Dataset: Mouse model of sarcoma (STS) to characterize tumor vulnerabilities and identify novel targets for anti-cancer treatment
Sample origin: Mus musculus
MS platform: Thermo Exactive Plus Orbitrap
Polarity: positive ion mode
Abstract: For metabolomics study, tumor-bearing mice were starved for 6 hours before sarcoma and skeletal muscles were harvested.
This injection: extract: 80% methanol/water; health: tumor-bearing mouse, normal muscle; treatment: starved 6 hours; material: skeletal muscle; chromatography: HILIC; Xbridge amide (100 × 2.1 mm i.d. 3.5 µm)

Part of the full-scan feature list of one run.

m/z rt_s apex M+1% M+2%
280.130 218 4.1e4 - -
139.045 218 3.8e4 - -
114.055 218 3.8e4 - -
691.566 218 3.4e4 - -
139.056 218 3.2e4 - -
160.097 218 3.2e4 - -
137.027 218 3.0e4 - -
162.076 218 3.0e4 - -
274.092 218 2.9e4 - -
153.041 218 2.9e4 - -
169.072 218 2.8e4 - -
868.526 218 2.8e4 63 -
497.134 218 2.8e4 - -
293.045 218 2.7e4 - -
158.081 218 2.6e4 - -
217.119 218 2.6e4 - -
249.127 218 2.5e4 - -
225.091 218 2.5e4 - -
727.576 218 2.3e4 - -
166.087 218 2.2e4 - -
320.152 218 2.2e4 - -
210.061 218 2.2e4 - -
231.098 218 2.0e4 - -
174.040 218 2.0e4 - -
119.016 218 2.0e4 - -
351.056 218 1.9e4 - -
146.081 218 1.9e4 - -
360.275 219 4.4e5 21 -
233.150 219 2.4e5 9 -
203.139 219 2.1e5 13 -
189.087 219 3.8e4 - -
263.139 219 3.4e4 - -
177.040 219 2.9e4 - -
697.366 219 2.7e4 - -
289.049 219 2.7e4 - -
251.107 219 2.5e4 - -
227.103 219 2.4e4 - -
319.114 219 2.2e4 - -
294.145 219 2.2e4 - -
231.080 219 2.0e4 - -
729.527 220 3.8e4 - -
689.560 222 3.0e5 41 -
704.524 222 7.2e4 39 -
227.070 222 6.2e4 - -
742.538 222 2.9e4 54 -
140.082 222 2.5e4 - -
100.039 222 2.5e4 - -
133.061 222 2.4e4 - -
246.145 222 2.4e4 - -
283.129 223 2.7e4 - -
358.259 224 2.3e5 22 -
339.232 226 8.7e4 28 -
95.060 226 4.0e4 - -
237.124 226 3.3e4 - -
202.155 226 3.0e4 - -
376.218 226 2.0e4 - -
384.290 227 1.9e5 29 -
302.197 227 1.4e5 17 -
86.728 227 8.3e4 - -
540.364 227 5.7e4 - -
89.730 227 5.0e4 - -
814.537 227 4.7e4 62 -
405.525 227 4.7e4 - -
113.071 227 3.9e4 - -
86.839 227 3.4e4 - -
738.508 227 3.2e4 - -
669.334 227 3.1e4 - -
437.303 227 2.6e4 - -
267.100 227 2.2e4 - -
88.061 227 2.2e4 - -
166.098 227 2.0e4 - -
114.893 227 1.9e4 - -
219.134 228 1.8e5 - -
210.115 228 1.0e5 - -
193.088 228 6.7e4 - -
206.049 228 5.2e4 - -
84.061 228 3.6e4 - -
78.285 228 3.2e4 - -
209.118 228 2.2e4 - -
115.050 228 2.2e4 - -
101.041 229 3.6e4 - -
154.061 231 1.4e5 8 -
78.173 231 1.1e5 - -
216.196 231 7.8e4 15 -
215.070 231 3.8e4 - -
310.148 231 2.1e4 - -
157.067 231 2.0e4 - -
112.051 232 9.4e4 - -
286.104 232 7.8e4 - -
268.999 232 5.8e4 - -
97.029 232 5.2e4 - -
540.698 232 3.2e4 - -
810.041 232 2.6e4 - -
260.928 232 2.1e4 - -
212.103 232 2.1e4 - -
157.084 232 2.0e4 - -
192.160 233 1.7e5 10 -
429.241 233 1.1e5 - -
359.241 233 7.4e4 - -
144.982 233 4.8e4 - -
156.042 233 4.4e4 - -
151.062 233 3.9e4 - -
285.204 233 2.4e4 - -
238.146 233 2.3e4 - -
111.055 235 2.7e5 - -
286.202 235 1.7e5 17 -
154.098 235 1.7e5 9 -
856.584 235 1.4e5 55 18
719.570 235 1.1e5 44 16
78.173 235 5.4e4 - -
166.050 235 4.8e4 - -
140.068 235 3.1e4 - -
714.509 235 2.8e4 50 -
405.775 235 2.1e4 - -
332.295 235 2.0e4 - -
81.170 235 1.9e4 - -
818.569 236 3.2e5 59 17
772.527 236 7.8e4 52 17
540.030 236 4.9e4 - -
119.035 236 2.9e4 - -
89.841 236 2.6e4 - -
198.043 236 2.1e4 - -
193.131 237 2.0e5 - -
138.043 237 1.6e5 - -
221.163 237 8.6e4 18 -
725.558 237 4.4e4 52 -
202.970 237 2.4e4 - -
816.589 237 2.4e4 - -
189.124 237 2.3e4 - -
117.066 237 2.2e4 - -
78.174 239 2.5e5 - -
89.729 239 1.9e5 - -
159.028 239 8.9e4 - -
78.286 239 8.3e4 - -
288.290 239 8.0e4 22 -
814.574 239 3.5e4 - -
182.104 239 2.2e4 - -
356.243 239 2.0e4 - -
462.147 239 1.9e4 - -
316.321 239 1.9e4 - -
137.041 240 8.6e4 - -
274.274 240 7.7e4 16 -
86.097 241 4.4e5 - -
86.951 241 5.9e4 - -
351.100 241 4.6e4 - -
89.616 243 2.0e5 - -
250.105 243 1.2e5 - -
274.201 243 6.2e4 - -
184.065 243 5.0e4 - -
419.775 243 4.6e4 50 -
405.274 243 4.3e4 - -
768.554 244 2.0e5 - -
84.061 244 8.2e4 - -
404.306 244 6.7e4 37 -
703.639 244 3.9e4 - -
235.175 244 3.6e4 - -
469.343 244 3.3e4 - -
84.172 244 3.2e4 - -
840.550 245 5.8e4 - -
703.626 245 3.7e4 - -
430.244 245 3.0e4 - -
87.063 245 2.9e4 - -
189.058 245 2.1e4 - -
113.035 247 1.9e5 - -
740.525 247 6.1e4 67 -
869.616 247 3.8e4 51 -
186.996 247 3.4e4 - -
138.055 247 2.8e4 - -
245.077 247 2.5e4 - -
114.057 247 2.3e4 - -
280.264 247 2.2e4 - -
300.290 248 3.3e5 24 -
729.591 248 3.0e5 45 -
282.279 248 1.3e5 29 -
769.557 248 1.2e5 - -
298.274 248 5.3e4 - -
114.059 248 4.7e4 - -
114.060 248 4.5e4 - -
895.629 248 3.3e4 46 -
84.172 248 3.2e4 - -
286.274 249 6.0e4 - -
114.078 249 2.6e4 - -
114.026 249 2.0e4 - -
89.841 250 1.2e5 - -
191.085 250 5.2e4 - -
152.022 250 3.9e4 - -
268.264 250 3.8e4 - -
228.122 250 2.6e4 - -
114.070 252 1.5e5 14 17
114.073 252 4.2e4 - -
251.126 252 3.7e4 - -
114.079 252 3.1e4 - -
317.115 252 2.0e4 - -
312.196 253 1.9e5 24 -
764.558 253 3.1e4 - -
89.952 253 2.7e4 - -
154.045 253 2.2e4 - -
123.055 254 2.4e5 - -
794.567 254 1.7e5 53 14
136.048 254 1.7e5 - -
